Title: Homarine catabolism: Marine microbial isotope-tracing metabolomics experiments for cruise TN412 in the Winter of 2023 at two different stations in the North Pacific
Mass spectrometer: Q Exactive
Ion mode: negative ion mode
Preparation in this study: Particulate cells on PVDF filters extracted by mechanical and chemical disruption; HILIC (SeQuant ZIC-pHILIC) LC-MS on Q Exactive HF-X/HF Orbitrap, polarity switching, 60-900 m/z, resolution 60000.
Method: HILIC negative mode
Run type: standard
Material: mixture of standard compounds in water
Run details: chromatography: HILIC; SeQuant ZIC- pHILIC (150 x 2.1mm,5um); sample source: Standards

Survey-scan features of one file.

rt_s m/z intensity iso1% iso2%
641 193.973 3.8e4 - -
642 405.084 4.5e4 - -
644 463.075 4.3e4 - -
645 423.095 4.9e4 - -
645 173.977 4.4e4 - -
646 213.074 1.8e5 - -
646 256.947 7.6e4 - -
646 105.045 5.6e4 - -
646 117.928 4.8e4 - -
646 135.982 3.4e4 - -
646 94.992 3.4e4 - -
646 114.935 3.0e4 - -
646 107.035 1.3e5 - -
646 134.046 9.8e4 - -
646 258.944 3.7e4 - -
646 230.967 3.3e4 - -
646 174.974 3.0e4 - -
646 120.056 2.5e4 - -
647 156.000 8.7e4 - -
647 61.027 5.9e4 - -
648 228.070 3.6e4 - -
651 61.017 2.1e5 - -
651 61.017 1.7e5 - -
651 174.940 3.4e4 - -
651 180.958 3.4e4 - -
651 82.040 3.1e4 - -
652 61.003 7.9e4 - -
652 171.138 4.7e4 - -
652 82.029 3.9e4 - -
652 123.967 2.8e4 - -
653 172.976 1.1e5 - -
653 141.001 1.1e5 - -
653 238.949 3.0e4 - -
654 134.960 1.1e5 - -
654 284.268 3.7e4 - -
655 135.970 4.0e4 - -
655 99.044 2.7e4 - -
656 65.013 5.7e4 - -
656 240.034 4.0e4 - -
657 199.170 4.1e4 - -
658 116.071 1.7e5 - -
658 258.032 8.5e4 - -
658 182.043 4.4e4 - -
658 283.629 4.2e4 - -
658 96.984 2.9e4 - -
659 235.121 3.7e4 - -
660 214.080 1.3e5 - -
661 283.029 4.1e4 - -
663 243.036 2.0e5 14 -
663 83.024 1.4e5 - -
663 95.975 1.1e5 - -
663 94.992 3.4e4 - -
664 102.027 1.3e5 - -
664 99.008 9.2e4 - -
664 359.018 6.6e4 - -
664 339.905 4.3e4 - -
664 212.876 3.4e4 - -
665 301.027 9.9e4 - -
665 225.038 7.3e4 - -
665 100.039 5.5e4 - -
665 74.024 4.5e4 - -
665 82.960 4.1e4 - -
665 341.020 3.9e4 - -
666 217.072 5.0e4 - -
666 123.964 2.4e4 - -
667 268.071 3.2e4 - -
667 193.973 2.8e4 - -
668 148.112 5.0e4 - -
669 189.076 1.5e5 - -
669 65.013 7.5e4 - -
669 94.034 6.7e4 - -
669 82.040 4.9e4 - -
669 121.051 3.2e4 - -
669 61.027 7.5e4 - -
670 228.070 3.9e4 - -
673 214.080 1.4e5 - -
673 226.910 3.6e4 - -
674 158.030 9.3e4 - -
674 216.021 7.3e4 - -
674 274.012 4.2e4 - -
674 199.170 3.5e4 - -
674 211.278 3.0e4 - -
675 61.036 6.4e4 - -
677 300.924 4.2e4 - -
677 72.008 3.3e4 - -
678 68.013 3.3e4 - -
678 112.998 2.4e4 - -
679 172.007 3.3e4 - -
679 77.968 2.8e4 - -
679 96.008 2.4e4 - -
680 250.093 1.2e5 - -
680 151.039 4.2e4 - -
680 215.010 3.3e4 - -
680 268.071 2.6e4 - -
681 115.003 1.7e5 - -
681 140.965 1.3e5 - -
681 98.966 4.0e4 - -
681 238.949 3.7e4 - -
681 230.955 3.3e4 - -
681 230.967 2.9e4 - -
